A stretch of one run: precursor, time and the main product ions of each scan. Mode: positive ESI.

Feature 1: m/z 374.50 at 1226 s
#m/z,I(rel)
89.0588,118
112.8942,168
129.0169,549
129.0556,118
133.0876,212
139.0022,140
147.0689,145
149.0228,999
150.0268,116
167.0343,141
185.0800,796
186.0852,138
195.1207,734
259.1508,326
266.9968,280
355.0670,486
361.2313,115
363.3090,338
365.1545,131
365.3283,115
371.1007,129
371.3106,128

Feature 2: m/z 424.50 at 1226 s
#m/z,I(rel)
111.0086,81
129.0179,597
130.0224,60
139.0032,418
157.0131,449
185.0809,999
186.0844,169
213.0748,240
217.0340,287
259.1530,422
260.1576,94
269.1372,127
273.0959,260
274.0999,60
287.1467,54
329.1582,320
330.1623,119
361.2211,243
362.2243,88
403.2314,238
404.2358,100
415.2437,58

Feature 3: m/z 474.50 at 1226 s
#m/z,I(rel)
59.0608,317
112.8964,206
133.0858,268
147.0645,277
221.0842,312
283.1765,787
295.1064,196
341.0169,947
342.0178,319
343.0191,253
429.0870,679
430.0832,203
431.0849,246
445.1190,999
446.1197,438
447.1208,255
451.3605,295
453.1933,330
461.2878,184
462.1496,224
468.3889,700
469.3977,252

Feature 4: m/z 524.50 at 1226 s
#m/z,I(rel)
112.8968,169
147.0655,210
221.0879,211
281.0525,999
282.0493,307
283.0532,170
326.9665,127
327.2044,200
415.0338,192
416.0424,125
441.1872,371
442.1875,157
503.1055,339
503.3197,185
504.1021,149
505.1129,167
508.5831,143
511.2132,192
512.4144,502
519.1394,326
521.1313,151
522.5960,212

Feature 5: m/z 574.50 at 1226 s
#m/z,I(rel)
133.0850,193
147.0784,162
177.1110,139
255.2289,105
283.0540,123
319.1550,79
356.0603,83
371.2305,118
403.1463,239
441.1846,258
539.4127,292
550.6282,477
551.4985,87
551.6304,138
556.4380,999
557.4390,353
558.3089,91
560.4061,121
561.4190,94
567.3370,149
570.4563,180
571.4680,81

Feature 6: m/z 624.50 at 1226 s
#m/z,I(rel)
221.0840,190
281.0477,225
355.0702,733
356.0701,282
357.0692,116
575.2593,104
583.4525,92
600.4708,636
601.3140,104
601.4700,414
602.4847,96
605.4020,91
606.3848,111
607.3930,84
610.1855,999
611.1852,682
612.1826,529
613.1820,371
614.1829,163
614.5046,87
621.3994,788
622.3941,212

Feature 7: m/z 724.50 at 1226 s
#m/z,I(rel)
184.0797,163
425.2125,609
426.2210,170
441.1903,999
442.1952,159
700.4789,145
701.3790,137
702.5601,447
703.5248,257
704.5461,255
705.4922,191
706.5093,137
708.4907,256
709.4551,184
710.4709,302
712.4473,228
714.4309,202
716.5038,147
718.4595,146
718.6585,220
721.5025,157
721.6095,129

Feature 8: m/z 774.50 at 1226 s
#m/z,I(rel)
184.0740,300
425.2132,225
430.0776,152
441.1855,414
751.5034,160
752.5013,274
756.4385,202
758.2269,999
758.5782,333
759.2093,572
760.2198,535
760.5869,422
761.2233,210
761.3912,251
761.6133,187
762.2066,146
763.2228,170
766.5200,171
767.5031,179
769.4880,155
771.3637,189
772.5372,227

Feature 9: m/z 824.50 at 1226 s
#m/z,I(rel)
403.2314,61
425.2138,634
426.2180,154
441.1872,999
442.1934,290
443.1886,133

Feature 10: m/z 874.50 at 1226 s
#m/z,I(rel)
441.1989,634
453.1985,406
486.5539,455
542.5170,552
560.4802,563
592.5437,403
611.5088,470
643.5718,480
645.5613,645
647.5589,486
649.5613,444
654.5237,443
664.4899,448
673.4355,702
674.4354,721
675.4484,534
676.4045,474
678.3972,659
777.4539,439
851.6540,555
855.5331,999
856.5475,441

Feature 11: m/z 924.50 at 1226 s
#m/z,I(rel)
560.4719,251
636.4099,267
692.3635,465
694.3804,573
696.3731,362
700.3556,233
706.3483,400
710.3544,414
712.3679,224
750.3238,265
768.3121,380
770.3069,234
814.2893,226
830.2748,307
907.2440,320
908.2551,507
908.6799,268
920.3359,214
920.6155,214
922.0159,999
922.5225,308
922.6678,443

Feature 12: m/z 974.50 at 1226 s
#m/z,I(rel)
441.1794,503
470.5692,723
542.5301,487
620.4428,426
636.4254,576
692.3840,702
694.3940,405
696.3738,753
698.3922,506
708.3611,865
710.3549,484
756.3079,678
826.2943,545
900.2341,999
902.1899,458
904.1874,545
916.1498,577
918.1613,866
922.1841,580
952.1985,410
952.2448,442
958.1805,530

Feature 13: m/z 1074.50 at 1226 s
#m/z,I(rel)
441.1898,973
692.3580,276
710.3660,423
942.2164,608
958.1508,406
978.1434,702
984.1019,493
988.1865,577
992.0763,999
994.1097,579
1000.1024,332
1002.1400,332
1051.0792,340
1051.6196,340
1054.2546,255
1055.2981,644
1055.7867,256
1058.2524,341
1059.3002,341
1062.6492,427
1068.3470,648
1069.2124,343

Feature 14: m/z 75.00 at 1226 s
#m/z,I(rel)
51.0227,52
53.0011,204
53.0363,84
55.0529,54
56.0486,51
57.0699,41
58.0296,44
59.0485,999
60.0443,147
60.0804,59
61.0268,110
68.9937,45
69.0431,308
70.0628,131
72.0778,113

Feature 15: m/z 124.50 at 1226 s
#m/z,I(rel)
58.0659,159
59.0485,862
59.0683,168
65.0382,484
72.0812,158
73.0634,609
77.0372,229
79.0551,138
81.0695,150
91.0532,160
92.0441,135
93.0583,196
100.0747,145
106.0625,145
107.0716,151
108.0782,312
114.0896,226
118.0854,999
119.0908,186
120.0809,242
121.0289,272
122.0942,327

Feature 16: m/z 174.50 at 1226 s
#m/z,I(rel)
73.0660,207
89.0612,153
102.0922,188
105.0742,141
117.0698,172
131.0866,132
133.0651,198
135.0458,309
135.1044,247
148.1102,153
149.0246,579
151.0921,146
152.0628,142
156.0841,152
158.1006,341
158.1550,999
163.0406,147
163.1249,183
164.1355,127
170.0962,146
171.1001,130
171.1472,143

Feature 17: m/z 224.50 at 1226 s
#m/z,I(rel)
77.0396,99
93.0704,102
95.0875,103
119.0861,146
121.0294,147
129.0730,155
141.0034,120
145.1006,125
147.1182,125
149.0244,999
159.0678,304
161.0959,123
165.0720,109
177.0559,114
203.1453,111
205.1596,945
206.1618,215
207.1632,145
208.1726,113
217.1122,245
219.1759,266
220.1828,352

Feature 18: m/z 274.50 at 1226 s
#m/z,I(rel)
149.0234,999
150.0277,200
205.0867,79
256.3003,71
270.2789,74

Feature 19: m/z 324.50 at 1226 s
#m/z,I(rel)
91.0531,168
112.8941,405
114.8918,174
129.0173,999
139.0008,711
147.0800,437
151.0938,365
157.0122,612
177.1100,175
185.0793,848
217.0339,230
259.1513,296
271.2341,160
287.2270,176
300.3521,265
301.1369,186
304.2992,395
305.2975,149
309.1728,150
314.3367,277
317.1174,436
319.2886,218

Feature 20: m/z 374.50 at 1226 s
#m/z,I(rel)
129.0182,709
129.0557,165
133.0877,173
139.0029,141
149.0228,999
157.0137,182
167.0332,246
185.0809,939
195.1217,546
213.0769,160
259.1539,452
266.9956,367
267.9984,144
351.2197,156
355.0726,532
356.0704,202
357.0697,174
361.2150,150
363.3113,376
364.3113,143
371.1001,338
371.2328,161

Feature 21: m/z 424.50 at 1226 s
#m/z,I(rel)
111.0068,89
129.0176,594
130.0208,63
139.0023,419
157.0128,476
185.0801,999
186.0831,166
213.0750,228
217.0339,293
259.1530,428
260.1564,110
269.1379,127
273.0962,249
274.0988,65
287.1501,57
329.1584,312
330.1628,139
361.2211,249
362.2251,78
403.2322,221
404.2340,72
415.2368,62

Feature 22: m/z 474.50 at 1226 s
#m/z,I(rel)
59.0606,382
147.0659,291
221.0860,263
283.1776,470
341.0175,859
342.0197,295
343.0161,202
369.1195,233
415.2447,209
429.0891,599
430.0928,277
431.0883,192
445.1167,999
446.1145,459
447.1194,352
451.3570,205
453.2017,350
457.2828,184
459.3134,198
462.1467,181
468.3870,567
469.4012,183

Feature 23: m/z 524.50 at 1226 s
#m/z,I(rel)
112.8950,128
147.0637,156
221.0841,179
281.0494,999
282.0508,350
283.0461,140
326.9635,151
327.1974,178
415.0326,295
416.0364,142
441.1905,347
503.1039,385
503.3282,153
504.1042,173
505.1041,142
508.5818,120
512.4185,338
517.3469,118
519.1418,235
520.1344,156
521.1406,125
522.5958,154

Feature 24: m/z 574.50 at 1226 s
#m/z,I(rel)
89.0588,74
133.0845,146
147.0789,92
177.1094,139
221.0860,69
283.0451,76
403.1455,202
425.2135,63
441.1844,189
495.3750,68
539.4160,267
540.4048,86
541.4053,81
550.6291,178
551.6295,159
556.4391,999
557.4382,343
561.3624,70
563.3469,66
563.5428,72
567.4176,80
570.4464,134

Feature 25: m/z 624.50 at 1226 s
#m/z,I(rel)
221.0863,192
267.0009,93
281.0564,151
355.0720,578
356.0708,305
357.0689,158
575.2661,99
583.4402,140
600.4684,587
601.4667,332
603.4741,86
604.4431,96
605.4360,147
610.1874,999
611.1787,679
611.3445,134
612.1836,546
613.1923,366
614.1924,132
614.4875,211
621.4008,726
622.4038,258

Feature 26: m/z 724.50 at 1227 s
#m/z,I(rel)
425.2139,849
441.1926,841
628.5085,392
701.4050,291
702.5241,999
703.5524,980
704.5248,307
705.4028,383
705.4958,336
706.5069,493
708.4818,461
709.3258,245
709.4588,985
710.4681,401
711.4547,400
712.4401,307
714.4330,726
715.3659,340
716.5349,932
718.4312,294
719.1962,246
720.5233,264

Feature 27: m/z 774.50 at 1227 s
#m/z,I(rel)
184.0729,442
281.0488,269
338.6866,236
425.2169,369
441.1853,824
503.1199,225
752.5074,376
753.4734,366
757.4391,430
758.2177,999
758.5367,279
759.2150,994
759.5311,503
760.2230,480
760.5775,619
761.2368,277
761.5814,354
762.2148,291
764.5447,216
766.5242,594
767.4927,216
769.4915,266

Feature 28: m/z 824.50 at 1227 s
#m/z,I(rel)
425.2150,742
426.2166,190
441.1888,999
442.1907,253
443.1879,139

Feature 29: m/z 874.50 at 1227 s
#m/z,I(rel)
484.5513,366
486.5492,419
618.4437,433
620.4543,335
622.4505,415
634.4214,420
650.5275,507
666.4792,449
668.4861,388
674.4117,472
774.5269,394
781.4559,440
791.4086,620
809.5328,538
852.5526,555
855.5464,999
856.5507,558
859.4796,369
860.4487,416
862.4977,420
864.3888,350
864.5424,370

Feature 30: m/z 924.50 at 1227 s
#m/z,I(rel)
470.5754,303
620.4398,227
634.4166,244
636.4083,325
674.4083,195
688.3941,190
692.3861,375
694.3801,368
696.3887,284
698.3777,227
708.3588,236
710.3514,373
712.3486,216
766.3079,313
768.3107,238
812.3686,207
906.2576,323
907.3560,194
910.2329,212
914.7532,244
920.6915,195
922.0140,999

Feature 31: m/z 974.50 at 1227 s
#m/z,I(rel)
441.1824,486
544.5121,442
694.3870,291
696.3683,276
710.3552,252
766.2979,275
770.3245,276
840.2553,272
844.2443,274
846.2271,518
898.2205,346
900.2211,438
910.2056,283
912.1628,254
918.1922,286
951.6110,258
956.1571,327
960.1893,356
965.2036,309
966.2388,292
967.6703,310
972.1672,999

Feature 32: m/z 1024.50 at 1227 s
#m/z,I(rel)
441.1932,785
484.5511,297
560.4786,535
636.4167,772
710.3365,453
902.2511,540
958.1251,314
965.1304,349
972.1411,560
974.1390,421
1001.5858,356
1004.0858,499
1006.1005,574
1008.0636,999
1010.0936,899
1011.6854,500
1012.0628,358
1014.1109,787
1015.1652,501
1016.1284,287
1017.5245,502
1019.1379,359

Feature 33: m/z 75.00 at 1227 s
#m/z,I(rel)
51.0241,62
53.0025,167
53.0389,89
55.0551,52
59.0500,999
60.0448,45
60.0832,102
61.0294,76
68.9986,49
69.0447,243
70.0662,109
72.0817,56

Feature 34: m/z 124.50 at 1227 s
#m/z,I(rel)
51.0228,109
55.0554,190
58.0665,414
59.0496,835
59.0734,145
65.0394,578
72.0825,168
73.0660,691
77.0397,284
79.0550,247
81.0673,108
91.0545,215
93.0583,218
100.0730,164
108.0817,262
109.0109,126
109.0738,121
114.0905,132
118.0874,999
119.0855,151
121.0295,343
122.0973,411

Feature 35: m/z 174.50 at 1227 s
#m/z,I(rel)
55.0545,101
57.0707,115
65.0378,136
73.0656,196
91.0544,148
102.0920,110
112.8974,140
115.0517,122
121.0302,133
130.0711,122
135.0439,222
135.1039,217
149.0252,569
150.0281,114
151.1134,106
158.0987,304
158.1561,999
159.0785,141
159.1560,104
163.1250,244
170.0978,95
172.1109,104

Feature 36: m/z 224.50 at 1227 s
#m/z,I(rel)
69.0682,109
95.0849,115
117.0706,97
119.0849,96
129.0716,174
133.0998,112
141.0003,125
145.1014,168
147.0794,124
149.0231,999
159.0656,195
173.0825,129
177.0554,125
177.1292,132
205.1583,839
206.1601,118
207.1567,165
211.1797,102
214.0923,106
217.1069,169
219.1747,213
220.1806,340

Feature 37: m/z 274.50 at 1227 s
#m/z,I(rel)
149.0223,999
150.0264,92
205.0848,73
256.2989,62
270.2798,42

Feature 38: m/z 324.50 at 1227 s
#m/z,I(rel)
111.0060,179
112.8931,312
129.0170,999
139.0026,635
147.0805,244
151.0972,315
157.0125,523
185.0793,783
197.9264,190
213.0755,277
217.0353,329
259.1586,244
269.1414,199
287.2353,176
300.3567,181
301.1347,167
304.3006,423
305.2433,216
311.2466,190
314.3421,194
317.1105,507
320.2813,221

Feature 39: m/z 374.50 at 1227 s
#m/z,I(rel)
57.0700,134
112.8949,126
129.0196,732
129.0544,148
133.0869,155
139.0019,232
149.0245,860
163.0757,121
167.0349,190
185.0814,999
195.1223,390
259.1563,560
267.0029,217
355.0712,485
356.0736,305
361.2206,158
363.3072,239
368.3848,132
371.1034,294
371.2417,150
371.3208,126
372.1019,137

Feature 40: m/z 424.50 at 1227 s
#m/z,I(rel)
111.0077,90
129.0178,671
130.0215,74
139.0023,462
140.0060,66
157.0130,500
185.0804,999
186.0834,154
213.0748,251
217.0336,313
259.1537,463
260.1568,131
269.1374,131
273.0963,265
274.1003,63
329.1587,330
330.1637,116
361.2216,263
362.2253,78
403.2319,214
404.2360,88
415.2392,77

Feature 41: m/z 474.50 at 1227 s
#m/z,I(rel)
59.0603,436
112.8945,249
133.0839,271
147.0646,320
221.0828,359
283.1741,539
341.0162,999
342.0175,326
343.0147,254
369.1207,221
415.2349,235
429.0842,765
430.0856,319
431.0934,240
445.1181,977
446.1236,346
451.3776,214
453.1924,435
459.3020,391
461.3086,232
462.1457,186
468.3890,563

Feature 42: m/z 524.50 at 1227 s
#m/z,I(rel)
112.8940,139
147.0656,217
221.0845,163
281.0511,999
282.0505,350
283.0487,152
326.9638,156
327.1993,170
341.0212,129
415.0343,206
441.1872,283
495.3824,225
503.1066,274
503.3341,145
504.1026,157
505.1003,140
508.5922,146
512.4130,622
513.4201,192
519.1387,219
520.1381,176
522.5963,151

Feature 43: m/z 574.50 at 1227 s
#m/z,I(rel)
89.0594,99
133.0847,191
147.0782,79
177.1128,125
371.2324,144
403.1428,206
441.1801,202
539.4107,363
540.4164,112
550.6232,290
551.5030,116
551.6270,147
556.4409,999
557.4439,347
558.2916,87
560.4176,106
561.4105,165
562.3459,96
563.4822,75
567.3318,117
569.4364,91
570.4520,113

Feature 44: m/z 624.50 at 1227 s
#m/z,I(rel)
221.0834,174
281.0503,133
355.0705,655
356.0695,258
357.0644,135
400.9822,83
441.1058,72
575.2469,72
583.4359,127
600.4698,502
601.4664,411
602.4779,78
609.4455,91
610.1852,999
611.1830,584
611.3543,107
612.1801,411
613.1896,283
614.2101,79
614.4750,175
621.4003,809
622.3959,410

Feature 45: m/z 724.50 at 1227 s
#m/z,I(rel)
184.0739,260
336.6915,311
425.2077,999
441.1935,610
701.4429,231
702.5284,595
703.3865,259
703.5451,320
704.3651,230
705.5013,420
708.4913,699
709.4379,524
709.6110,260
710.4393,320
711.3878,540
711.4696,364
713.4112,423
714.4373,262
715.4680,335
719.5018,729
721.5093,250
722.5258,323

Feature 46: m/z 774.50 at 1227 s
#m/z,I(rel)
184.0701,360
281.0476,167
425.2144,237
503.1116,232
751.4612,200
751.5961,451
752.3951,292
753.4592,209
753.5201,252
757.4365,252
758.2161,999
758.5601,273
759.2220,528
759.4724,210
760.2230,582
760.5892,539
761.2272,496
761.5753,232
762.6120,200
766.5192,404
767.2972,159
767.5268,255

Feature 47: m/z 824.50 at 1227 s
#m/z,I(rel)
425.2148,599
426.2188,146
441.1885,999
442.1935,290
443.1900,140

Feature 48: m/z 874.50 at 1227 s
#m/z,I(rel)
441.1906,641
453.1964,999
454.2003,348
544.5187,573
558.4977,473
562.4839,335
611.4984,332
622.4241,427
632.4161,467
643.5658,453
647.5707,413
648.5278,434
666.4924,365
668.4938,538
671.4495,384
690.3721,349
751.5712,386
851.4919,431
855.5582,609
856.5789,932
861.6351,434
870.5752,349

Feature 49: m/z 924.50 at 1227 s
#m/z,I(rel)
558.5029,249
634.4123,431
690.3833,267
694.3757,257
710.3491,478
752.3411,246
768.3055,453
770.3148,249
784.2975,283
786.2391,239
823.3479,323
828.2507,380
830.2535,290
840.2454,384
842.2606,306
900.5870,396
904.6600,326
907.2465,327
909.2769,328
921.5371,305
922.0056,999
922.6650,390

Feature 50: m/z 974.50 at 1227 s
#m/z,I(rel)
336.6891,433
441.1924,477
620.4194,424
632.4366,427
690.3970,810
696.3698,406
708.3640,431
710.3587,628
712.3166,758
714.3210,519
844.2289,801
900.2026,999
902.1866,804
904.2037,537
906.1903,440
914.1781,541
916.1580,440
918.2054,661
934.1599,596
958.1595,528
966.6432,580
967.7061,451

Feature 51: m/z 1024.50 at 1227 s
#m/z,I(rel)
441.1837,708
706.3728,348
710.3318,461
956.1557,369
960.1377,302
972.1408,304
974.1469,273
976.1932,273
1002.0646,926
1004.1142,969
1007.7735,624
1008.1063,999
1009.6933,278
1010.0807,659
1010.7139,450
1011.4891,278
1011.7201,278
1012.0785,864
1013.1311,278
1017.7060,279
1018.6523,279
1021.7288,279

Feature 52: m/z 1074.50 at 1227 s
#m/z,I(rel)
112.8962,191
441.1898,999
442.1998,333
785.4336,176
794.3046,236
798.5692,237
835.2670,302
954.1593,259
958.1288,194
978.1255,589
986.1132,197
996.1015,198
1010.8020,200
1023.2054,201
1054.2791,816
1054.7789,204
1059.6877,273
1062.1166,273
1064.2394,205
1067.6812,274
1069.3457,411
1072.1040,415

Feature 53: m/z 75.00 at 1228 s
#m/z,I(rel)
53.0018,163
53.0386,88
59.0501,999
60.0493,71
60.0797,42
61.0288,147
65.0396,49
69.0452,193
70.0667,98
72.0814,48

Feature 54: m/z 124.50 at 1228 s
#m/z,I(rel)
55.0542,154
58.0660,735
59.0499,811
59.0722,178
65.0393,558
72.0822,170
73.0659,527
77.0391,333
79.0548,204
81.0701,163
91.0543,244
93.0580,296
106.0654,133
107.0739,223
108.0812,261
109.0141,208
114.0915,249
117.0642,227
118.0865,999
120.0813,162
121.0299,414
122.0933,320

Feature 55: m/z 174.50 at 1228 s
#m/z,I(rel)
57.0712,110
73.0652,213
81.0712,109
93.0729,126
102.0918,131
105.0684,150
121.0302,125
128.0625,110
130.0664,122
133.0941,139
134.0970,105
135.0454,259
135.1014,203
149.0241,614
151.1157,123
156.0853,124
157.0840,105
158.1008,116
158.1556,999
161.0996,156
169.0804,120
170.1005,151

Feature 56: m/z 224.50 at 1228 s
#m/z,I(rel)
59.0475,105
119.0848,115
129.0658,98
135.1159,118
137.0958,133
139.0773,106
149.0220,999
150.0257,115
151.1018,101
155.0699,97
159.0645,267
177.0529,169
177.1233,125
193.1592,168
205.1582,784
206.1594,158
207.1630,138
214.0863,103
217.1050,208
217.1585,124
219.1760,154
220.1820,204

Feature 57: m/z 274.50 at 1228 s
#m/z,I(rel)
149.0234,999
150.0273,183
205.0868,57
256.3003,69
270.2823,53

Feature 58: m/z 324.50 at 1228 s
#m/z,I(rel)
57.0701,227
91.0545,232
111.0090,278
112.8959,418
114.8934,255
129.0177,999
139.0042,707
147.0807,489
151.0999,266
157.0142,445
175.1482,263
185.0815,793
199.1731,275
289.2676,221
293.2603,216
301.1449,238
304.2984,852
305.2513,259
305.2947,214
307.2531,296
314.3393,300
317.1155,399

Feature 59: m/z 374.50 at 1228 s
#m/z,I(rel)
111.0065,104
129.0177,493
129.0565,162
133.0852,137
139.0039,115
147.0663,98
149.0240,999
157.0118,105
167.0345,156
185.0811,754
195.1220,377
259.1541,434
266.9980,232
299.1483,116
333.2879,165
341.0884,136
351.9327,101
355.0718,445
361.2246,127
363.3085,220
368.3203,100
371.2288,126

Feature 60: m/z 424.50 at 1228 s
#m/z,I(rel)
111.0064,83
129.0172,621
130.0216,84
139.0018,414
157.0123,504
158.0161,64
185.0801,999
186.0834,229
213.0749,262
217.0336,316
259.1532,482
260.1569,109
269.1384,137
273.0966,306
274.1013,65
329.1581,368
330.1622,133
361.2215,314
362.2249,90
403.2324,287
404.2379,138
415.2390,82

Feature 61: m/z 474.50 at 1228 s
#m/z,I(rel)
59.0601,449
112.8933,210
147.0644,390
207.0324,222
221.0835,223
283.1740,532
295.1016,230
341.0158,932
342.0209,228
343.0186,252
415.2401,273
429.0878,401
430.0865,225
445.1153,999
446.1194,371
447.1154,366
451.3589,294
453.1921,467
455.3418,257
459.1729,242
465.3815,244
468.3850,560

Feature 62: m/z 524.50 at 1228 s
#m/z,I(rel)
112.8968,145
147.0664,189
177.1116,132
221.0852,160
281.0511,999
282.0506,391
283.0504,195
326.9683,136
327.2014,177
415.0403,212
441.1928,268
495.3933,323
503.1027,306
503.3443,112
504.1153,129
505.1074,129
508.5861,172
512.4167,626
513.4209,222
517.3761,160
519.1398,174
520.1371,120

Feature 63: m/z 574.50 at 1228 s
#m/z,I(rel)
89.0586,80
133.0872,150
147.0820,57
177.1131,93
371.2273,109
403.1462,114
441.1831,189
539.4196,263
540.4251,111
550.6313,310
551.5081,58
551.6331,155
556.4435,999
557.4433,365
558.3186,79
558.4492,94
560.4304,63
561.4022,98
564.3555,54
564.4986,53
570.4580,146
571.4528,70

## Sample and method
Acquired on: TripleTOF 5600+
This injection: run type: blank; method: SWATH positive mode
Data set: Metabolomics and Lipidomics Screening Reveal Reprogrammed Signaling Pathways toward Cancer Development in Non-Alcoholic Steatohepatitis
